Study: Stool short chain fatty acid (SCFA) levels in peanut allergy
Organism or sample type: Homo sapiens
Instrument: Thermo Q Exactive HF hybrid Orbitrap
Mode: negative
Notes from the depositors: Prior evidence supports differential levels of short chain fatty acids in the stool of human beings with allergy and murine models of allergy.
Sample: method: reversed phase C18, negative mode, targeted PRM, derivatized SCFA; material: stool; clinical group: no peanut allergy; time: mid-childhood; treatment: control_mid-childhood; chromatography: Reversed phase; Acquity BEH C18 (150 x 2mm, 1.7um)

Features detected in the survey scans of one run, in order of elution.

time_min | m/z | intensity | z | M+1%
10.16 | 383.1237 | 5.7e3 | - | -
10.16 | 244.9847 | 6.3e3 | - | -
10.17 | 187.9407 | 6.6e3 | - | -
10.17 | 317.1076 | 6.3e3 | - | -
10.17 | 301.0570 | 1.3e4 | - | -
10.17 | 180.9287 | 8.6e3 | - | -
10.17 | 228.9594 | 7.2e3 | - | -
10.17 | 305.9171 | 6.8e3 | - | -
10.18 | 215.1644 | 1.3e4 | - | -
10.18 | 297.0633 | 9.8e3 | - | -
10.18 | 385.1215 | 8.4e3 | - | -
10.18 | 227.1281 | 7.2e3 | - | -
10.18 | 379.2330 | 6.6e3 | - | -
10.18 | 316.8962 | 6.4e3 | - | -
10.18 | 286.9077 | 7.3e3 | - | -
10.18 | 381.1912 | 7.0e3 | - | -
10.18 | 342.8722 | 6.1e3 | - | -
10.19 | 209.9344 | 8.5e3 | - | -
10.19 | 289.0665 | 6.6e3 | - | -
10.19 | 231.0867 | 6.2e3 | - | -
10.20 | 165.0544 | 1.8e4 | - | -
10.20 | 388.8777 | 6.9e3 | - | -
10.20 | 385.9382 | 6.3e3 | - | -
10.20 | 322.1403 | 6.3e3 | - | -
10.20 | 239.1281 | 7.0e3 | - | -
10.21 | 299.1315 | 2.6e4 | - | -
10.21 | 205.0860 | 9.2e3 | - | -
10.21 | 310.8615 | 9.2e3 | - | -
10.21 | 237.0761 | 8.4e3 | - | -
10.21 | 314.9233 | 8.3e3 | - | -
10.21 | 293.1788 | 5.8e3 | - | -
10.21 | 223.9012 | 6.3e3 | - | -
10.21 | 295.1546 | 6.2e3 | - | -
10.21 | 315.1541 | 6.2e3 | - | -
10.22 | 269.0523 | 1.1e4 | - | -
10.22 | 443.1051 | 6.8e3 | - | -
10.22 | 189.9200 | 6.5e3 | - | -
10.22 | 361.1652 | 6.4e3 | - | -
10.22 | 283.1368 | 6.0e3 | - | -
10.22 | 271.1910 | 1.3e4 | - | -
10.22 | 461.1222 | 7.3e3 | - | -
10.22 | 369.9049 | 6.1e3 | - | -
10.22 | 394.1379 | 6.0e3 | - | -
10.22 | 214.1440 | 5.8e3 | - | -
10.23 | 449.1221 | 1.4e4 | - | -
10.23 | 297.0605 | 1.1e4 | - | -
10.23 | 371.1058 | 9.4e3 | - | -
10.23 | 399.1781 | 8.6e3 | - | -
10.23 | 243.9554 | 7.2e3 | - | -
10.23 | 382.8607 | 6.7e3 | - | -
10.23 | 285.0797 | 6.3e3 | - | -
10.23 | 299.1593 | 2.0e4 | - | -
10.23 | 400.9085 | 8.0e3 | - | -
10.23 | 352.9114 | 6.0e3 | - | -
10.23 | 384.1458 | 5.9e3 | - | -
10.24 | 287.1860 | 1.2e4 | - | -
10.24 | 429.1520 | 7.5e3 | - | -
10.24 | 396.1536 | 9.9e3 | - | -
10.24 | 154.9949 | 7.7e3 | - | -
10.24 | 159.9806 | 7.0e3 | - | -
10.24 | 365.8884 | 6.9e3 | - | -
10.24 | 249.0145 | 6.2e3 | - | -
10.24 | 314.1676 | 6.1e3 | - | -
10.25 | 161.0343 | 1.3e4 | - | -
10.25 | 179.9015 | 8.2e3 | - | -
10.25 | 156.0653 | 6.1e3 | - | -
10.25 | 389.8910 | 6.1e3 | - | -
10.25 | 229.9001 | 6.0e3 | - | -
10.25 | 309.8559 | 5.7e3 | - | -
10.25 | 151.0387 | 6.4e3 | - | -
10.26 | 174.9970 | 1.3e4 | - | -
10.26 | 305.9171 | 6.8e3 | - | -
10.26 | 459.8835 | 6.7e3 | - | -
10.26 | 315.8326 | 6.5e3 | - | -
10.26 | 322.9037 | 6.1e3 | - | -
10.26 | 299.1594 | 1.8e4 | - | -
10.26 | 217.9619 | 1.0e4 | - | -
10.26 | 336.8553 | 6.3e3 | - | -
10.26 | 313.1111 | 6.3e3 | - | -
10.26 | 426.8473 | 6.2e3 | - | -
10.26 | 239.9343 | 6.1e3 | - | -
10.27 | 323.1495 | 8.3e3 | - | -
10.27 | 342.1454 | 6.4e3 | - | -
10.27 | 187.0601 | 6.1e3 | - | -
10.27 | 293.1787 | 6.0e3 | - | -
10.27 | 174.9135 | 1.5e4 | - | -
10.27 | 444.8903 | 7.8e3 | - | -
10.27 | 430.8599 | 6.8e3 | - | -
10.27 | 254.9051 | 6.6e3 | - | -
10.27 | 342.8722 | 6.3e3 | - | -
10.28 | 379.1190 | 8.0e3 | - | -
10.28 | 339.9080 | 6.9e3 | - | -
10.28 | 247.8894 | 6.6e3 | - | -
10.28 | 318.0917 | 1.8e4 | - | -
10.28 | 361.2015 | 8.3e3 | - | -
10.29 | 276.0984 | 6.1e3 | - | -
10.29 | 305.0813 | 2.1e4 | - | -
10.29 | 285.1702 | 1.3e4 | - | -
10.29 | 187.1328 | 1.2e4 | - | -
10.29 | 310.1558 | 9.3e3 | - | -
10.29 | 381.0874 | 8.3e3 | - | -
10.29 | 308.1246 | 7.7e3 | - | -
10.29 | 255.1595 | 6.2e3 | - | -
10.30 | 281.1364 | 1.4e4 | - | -
10.30 | 425.1247 | 1.1e4 | - | -
10.30 | 315.0728 | 1.1e4 | - | -
10.30 | 256.8457 | 7.5e3 | - | -
10.30 | 265.9100 | 6.9e3 | - | -
10.30 | 320.8704 | 6.4e3 | - | -
10.30 | 259.1546 | 6.1e3 | - | -
10.30 | 316.8962 | 5.9e3 | - | -
10.30 | 359.0911 | 9.5e3 | - | -
10.30 | 253.9029 | 6.7e3 | - | -
10.31 | 369.1197 | 1.4e4 | - | -
10.32 | 357.1548 | 2.3e4 | - | -
10.32 | 386.1101 | 1.7e4 | - | -
10.32 | 186.1124 | 6.8e3 | - | -
10.32 | 458.8609 | 6.0e3 | - | -
10.32 | 477.1057 | 7.2e3 | - | -
10.32 | 443.1555 | 6.9e3 | - | -
10.32 | 457.1190 | 6.1e3 | - | -
10.33 | 425.1630 | 2.5e4 | - | -
10.33 | 414.1528 | 1.2e4 | - | -
10.33 | 170.8320 | 9.3e3 | - | -
10.33 | 482.1400 | 8.3e3 | - | -
10.33 | 353.1422 | 2.3e4 | - | -
10.33 | 455.1213 | 2.3e4 | - | -
10.33 | 398.8858 | 8.6e3 | - | -
10.33 | 151.0387 | 7.2e3 | - | -
10.34 | 174.0009 | 8.6e3 | - | -
10.34 | 388.8778 | 7.3e3 | - | -
10.34 | 386.1717 | 6.7e3 | - | -
10.34 | 315.1596 | 2.4e4 | - | -
10.34 | 174.9144 | 1.2e4 | - | -
10.34 | 370.1405 | 8.5e3 | - | -
10.34 | 292.9863 | 8.0e3 | - | -
10.34 | 432.8644 | 7.7e3 | - | -
10.34 | 449.1226 | 6.5e3 | - | -
10.34 | 342.8722 | 6.0e3 | - | -
10.34 | 314.9233 | 5.9e3 | - | -
10.35 | 215.0505 | 1.6e4 | - | -
10.36 | 165.9294 | 6.1e3 | - | -
10.36 | 299.1593 | 1.5e4 | - | -
10.36 | 361.1651 | 1.2e4 | - | -
10.36 | 339.1806 | 1.1e4 | - | -
10.36 | 217.1437 | 8.1e3 | - | -
10.36 | 400.9086 | 7.0e3 | - | -
10.36 | 181.9308 | 6.1e3 | - | -
10.37 | 248.9089 | 8.3e3 | - | -
10.37 | 156.0653 | 6.1e3 | - | -
10.37 | 239.9344 | 6.0e3 | - | -
10.37 | 309.8560 | 5.8e3 | - | -
10.37 | 215.1644 | 2.2e4 | - | -
10.37 | 241.1050 | 5.9e3 | - | -
10.38 | 159.1014 | 8.5e3 | - | -
10.38 | 199.1330 | 5.7e3 | - | -
10.38 | 379.0790 | 1.1e4 | - | -
10.38 | 377.1398 | 9.9e3 | - | -
10.38 | 285.2066 | 7.5e3 | - | -
10.38 | 320.8704 | 6.7e3 | - | -
10.38 | 297.1162 | 6.0e3 | - | -
10.41 | 325.9004 | 7.4e3 | - | -
10.41 | 193.9312 | 5.7e3 | - | -
10.41 | 441.1259 | 7.1e3 | - | -
10.41 | 322.9038 | 6.4e3 | - | -
10.41 | 247.8895 | 6.3e3 | - | -
10.42 | 209.0116 | 6.4e3 | - | -
10.42 | 254.9051 | 6.8e3 | - | -
10.42 | 288.9141 | 6.0e3 | - | -
10.43 | 299.1858 | 2.1e4 | - | -
10.43 | 327.2169 | 8.8e3 | - | -
10.43 | 265.1417 | 8.2e3 | - | -
10.43 | 329.2327 | 6.0e3 | - | -
10.43 | 342.9469 | 5.8e3 | - | -
10.43 | 271.1910 | 5.7e3 | - | -
10.43 | 179.9016 | 8.0e3 | - | -
10.43 | 277.9058 | 5.8e3 | - | -
10.44 | 385.1685 | 2.2e4 | - | -
10.44 | 311.1494 | 6.7e3 | - | -
10.45 | 283.1547 | 9.7e3 | - | -
10.45 | 484.2197 | 6.2e3 | - | -
10.45 | 159.9806 | 5.8e3 | - | -
10.45 | 205.0861 | 5.8e3 | - | -
10.45 | 215.0916 | 7.7e3 | - | -
10.45 | 397.1154 | 7.4e3 | - | -
10.45 | 336.8554 | 6.5e3 | - | -
10.46 | 397.2225 | 1.1e4 | - | -
10.46 | 314.9234 | 7.0e3 | - | -
10.46 | 221.0811 | 1.6e4 | - | -
10.46 | 447.1264 | 9.4e3 | - | -
10.46 | 351.2172 | 8.8e3 | - | -
10.47 | 430.8599 | 6.8e3 | - | -
10.47 | 459.8836 | 5.8e3 | - | -
10.48 | 197.9221 | 6.5e3 | - | -
10.48 | 287.2223 | 1.4e4 | - | -
10.48 | 394.8910 | 8.4e3 | - | -
10.48 | 279.1055 | 6.0e3 | - | -
10.49 | 299.1281 | 1.4e4 | - | -
10.49 | 235.8605 | 7.4e3 | - | -
10.49 | 407.1868 | 6.3e3 | - | -
10.49 | 263.8889 | 6.1e3 | - | -
10.49 | 383.1060 | 8.6e3 | - | -
10.49 | 385.9383 | 7.7e3 | - | -
10.49 | 461.1222 | 1.0e4 | - | -
10.49 | 174.9972 | 8.1e3 | - | -
10.49 | 437.1244 | 6.3e3 | - | -
10.49 | 161.9123 | 5.8e3 | - | -
10.50 | 323.1496 | 7.1e3 | - | -
10.50 | 339.9089 | 6.5e3 | - | -
10.50 | 187.0601 | 5.9e3 | - | -
10.50 | 463.1378 | 5.9e3 | - | -
10.51 | 349.1650 | 7.2e3 | - | -
10.51 | 201.0759 | 6.1e3 | - | -
10.51 | 267.1056 | 1.1e4 | - | -
10.51 | 182.9874 | 6.7e3 | - | -
10.51 | 458.8610 | 6.2e3 | - | -
10.52 | 256.8457 | 7.5e3 | - | -
10.52 | 342.8722 | 6.4e3 | - | -
10.52 | 365.8884 | 6.0e3 | - | -
10.52 | 329.2327 | 5.9e3 | - | -
10.52 | 299.1594 | 2.2e4 | - | -
10.52 | 315.1540 | 2.1e4 | - | -
10.52 | 398.1247 | 1.7e4 | - | -
10.52 | 439.0933 | 1.4e4 | - | -
10.52 | 185.0808 | 7.8e3 | - | -
10.52 | 369.9049 | 6.1e3 | - | -
10.53 | 443.1051 | 2.5e4 | - | -
10.53 | 359.1705 | 2.0e4 | - | -
10.53 | 169.8325 | 1.0e4 | - | -
10.53 | 209.9345 | 7.2e3 | - | -
10.53 | 453.0651 | 6.0e3 | - | -
10.54 | 367.9059 | 5.9e3 | - | -
10.54 | 369.1734 | 1.5e4 | - | -
10.54 | 373.1029 | 1.4e4 | - | -
10.54 | 259.8156 | 7.2e3 | - | -
10.54 | 476.0801 | 6.2e3 | - | -
10.55 | 257.1753 | 8.0e3 | - | -
10.55 | 413.0725 | 9.5e3 | - | -
10.55 | 319.8885 | 6.0e3 | - | -
10.56 | 400.9086 | 6.8e3 | - | -
10.56 | 382.8607 | 9.6e3 | - | -
10.56 | 293.1788 | 7.0e3 | - | -
10.56 | 439.1402 | 6.8e3 | - | -
10.56 | 321.1525 | 5.8e3 | - | -
10.56 | 399.1371 | 5.8e3 | - | -
10.56 | 493.1602 | 1.1e4 | - | -
10.56 | 337.2014 | 8.7e3 | - | -
10.56 | 187.8725 | 6.9e3 | - | -
10.56 | 229.9002 | 6.4e3 | - | -
10.56 | 239.9343 | 5.9e3 | - | -
10.57 | 215.1644 | 1.2e4 | - | -
10.57 | 235.9897 | 7.3e3 | - | -
10.57 | 373.9044 | 6.2e3 | - | -
10.57 | 174.9959 | 1.4e4 | - | -
10.57 | 324.1715 | 7.3e3 | - | -
10.57 | 266.9940 | 6.1e3 | - | -
10.58 | 216.8529 | 5.7e3 | - | -
10.58 | 419.0752 | 1.7e4 | - | -
10.58 | 203.0554 | 9.3e3 | - | -
10.58 | 360.8572 | 8.6e3 | - | -
10.58 | 292.9864 | 7.3e3 | - | -
10.58 | 342.9468 | 5.9e3 | - | -
10.59 | 159.9806 | 7.1e3 | - | -
10.59 | 162.0184 | 7.0e3 | - | -
10.59 | 297.0627 | 1.5e4 | - | -
10.60 | 270.0881 | 2.5e4 | - | -
10.60 | 325.1658 | 2.2e4 | - | -
10.60 | 305.1179 | 1.7e4 | - | -
10.60 | 325.2875 | 1.3e4 | - | -
10.60 | 368.0778 | 1.0e4 | - | -
10.60 | 315.8326 | 7.3e3 | - | -
10.60 | 284.1002 | 7.2e3 | - | -
10.60 | 336.8553 | 6.0e3 | - | -
10.60 | 341.0590 | 1.3e4 | - | -
10.60 | 413.0583 | 1.1e4 | - | -
10.60 | 339.1265 | 8.6e3 | - | -
10.60 | 286.0998 | 6.2e3 | - | -
10.60 | 425.1247 | 6.0e3 | - | -
10.61 | 250.1191 | 2.0e4 | - | -
10.61 | 379.1191 | 1.1e4 | - | -
10.61 | 388.8906 | 7.4e3 | - | -
10.61 | 263.8889 | 8.1e3 | - | -
10.61 | 296.1864 | 6.8e3 | - | -
10.61 | 159.1014 | 6.0e3 | - | -
10.61 | 162.9112 | 5.8e3 | - | -
10.62 | 397.2223 | 2.5e4 | 1 | 23
10.62 | 290.1968 | 1.4e4 | - | -
10.62 | 351.2171 | 1.2e4 | - | -
10.62 | 253.9029 | 6.4e3 | - | -
10.62 | 174.9136 | 1.4e4 | - | -
10.62 | 450.1172 | 1.1e4 | - | -
10.62 | 257.1389 | 8.0e3 | - | -
10.62 | 219.8446 | 7.9e3 | - | -
10.62 | 218.9335 | 7.4e3 | - | -
10.62 | 280.9377 | 6.1e3 | - | -
10.62 | 297.0468 | 1.3e4 | - | -
10.62 | 496.3202 | 1.2e4 | - | -
10.62 | 488.1168 | 7.5e3 | - | -
10.62 | 458.8609 | 6.7e3 | - | -
10.62 | 181.9308 | 6.7e3 | - | -
10.62 | 293.1789 | 6.5e3 | - | -
10.63 | 315.0572 | 1.4e4 | - | -
10.63 | 244.9847 | 6.3e3 | - | -
10.64 | 329.2327 | 9.1e3 | - | -
10.64 | 287.2223 | 7.3e3 | - | -
10.64 | 178.8142 | 7.2e3 | - | -
10.64 | 331.1543 | 6.5e3 | - | -
10.64 | 160.8408 | 6.0e3 | - | -
10.65 | 371.1020 | 2.0e4 | - | -
10.65 | 174.9965 | 1.2e4 | - | -
10.65 | 308.1247 | 1.2e4 | - | -
10.65 | 445.1441 | 8.4e3 | - | -
10.65 | 360.8572 | 7.2e3 | - | -
10.65 | 330.1088 | 1.1e4 | - | -
10.65 | 263.1163 | 8.3e3 | - | -
10.65 | 382.9918 | 8.1e3 | - | -
10.65 | 307.8899 | 7.9e3 | - | -
10.65 | 179.9016 | 6.6e3 | - | -
10.66 | 339.1806 | 2.1e4 | - | -
10.66 | 443.1017 | 1.6e4 | - | -
10.66 | 285.1007 | 1.4e4 | - | -
10.66 | 283.1546 | 1.4e4 | - | -
10.66 | 435.1229 | 7.2e3 | - | -
10.66 | 321.1525 | 5.9e3 | - | -
10.66 | 377.1575 | 2.4e4 | - | -
10.66 | 425.0955 | 1.1e4 | - | -
10.66 | 409.1316 | 1.1e4 | - | -
10.66 | 437.8477 | 5.9e3 | - | -
10.66 | 305.2152 | 5.7e3 | - | -
10.66 | 247.8895 | 5.7e3 | - | -
10.67 | 437.0700 | 1.8e4 | - | -
10.67 | 439.0899 | 1.1e4 | - | -
10.67 | 485.0688 | 8.6e3 | - | -
10.67 | 273.9178 | 7.4e3 | - | -
10.67 | 187.0601 | 7.0e3 | - | -
10.67 | 432.8645 | 6.7e3 | - | -
10.67 | 417.0815 | 9.0e3 | - | -
10.67 | 356.1613 | 7.4e3 | - | -
10.67 | 185.0420 | 6.0e3 | - | -
10.68 | 460.0854 | 1.6e4 | - | -
10.68 | 411.1327 | 1.0e4 | - | -
10.68 | 399.1370 | 8.9e3 | - | -
10.68 | 309.8791 | 7.3e3 | - | -
10.68 | 488.0801 | 2.1e4 | - | -
10.68 | 325.0799 | 1.5e4 | - | -
10.68 | 174.9140 | 1.4e4 | - | -
10.68 | 345.1468 | 9.0e3 | - | -
10.69 | 185.0808 | 7.0e3 | - | -
10.69 | 342.8722 | 6.3e3 | - | -
10.69 | 272.5968 | 5.9e3 | - | -
10.69 | 395.1292 | 1.4e4 | - | -
10.69 | 367.1458 | 1.1e4 | - | -
10.69 | 271.1909 | 6.7e3 | - | -
10.70 | 417.1113 | 1.0e4 | - | -
10.70 | 445.0830 | 9.8e3 | - | -
10.70 | 180.9289 | 8.4e3 | - | -
10.70 | 213.1487 | 8.1e3 | - | -
10.70 | 397.0774 | 2.2e4 | - | -
10.70 | 356.1144 | 1.7e4 | - | -
10.70 | 253.9545 | 7.1e3 | - | -
10.70 | 180.8985 | 6.6e3 | - | -
10.71 | 357.1548 | 1.9e4 | - | -
10.71 | 218.0562 | 1.1e4 | - | -
10.71 | 174.0008 | 7.7e3 | - | -
10.71 | 196.9428 | 6.6e3 | - | -
10.71 | 333.1348 | 6.2e3 | - | -
10.71 | 189.9200 | 6.0e3 | - | -
10.71 | 216.8529 | 5.8e3 | - | -
10.71 | 196.9458 | 1.1e4 | - | -
10.71 | 383.1335 | 6.7e3 | - | -
10.71 | 407.1868 | 6.7e3 | - | -
10.71 | 233.9461 | 6.2e3 | - | -
10.72 | 297.2407 | 2.2e4 | - | -
10.72 | 215.0089 | 1.3e4 | - | -
10.72 | 381.1341 | 1.5e4 | - | -
10.72 | 185.1172 | 1.0e4 | - | -
10.72 | 325.2849 | 8.6e3 | - | -
10.72 | 199.0966 | 5.7e3 | - | -
10.73 | 255.1505 | 1.7e4 | - | -
10.73 | 321.1525 | 6.7e3 | - | -
10.73 | 381.1520 | 6.6e3 | - | -
10.73 | 287.2224 | 1.5e4 | - | -
10.74 | 335.1470 | 1.4e4 | - | -
10.74 | 347.0096 | 1.0e4 | - | -
10.74 | 370.1404 | 8.8e3 | - | -
10.74 | 400.9087 | 7.2e3 | - | -
10.74 | 251.1162 | 1.3e4 | - | -
10.75 | 422.1828 | 2.5e4 | - | -
10.75 | 345.2064 | 1.3e4 | - | -
10.75 | 338.1968 | 7.9e3 | - | -
10.75 | 288.9139 | 5.8e3 | - | -
10.75 | 349.0074 | 9.7e3 | - | -
10.75 | 292.8701 | 6.7e3 | - | -
10.75 | 218.9335 | 6.5e3 | - | -
10.75 | 385.9381 | 6.2e3 | - | -
10.75 | 371.1235 | 6.0e3 | - | -
10.75 | 257.1389 | 5.9e3 | - | -
10.75 | 193.9312 | 5.8e3 | - | -
10.75 | 296.1245 | 1.6e4 | - | -
10.75 | 287.0992 | 1.4e4 | - | -
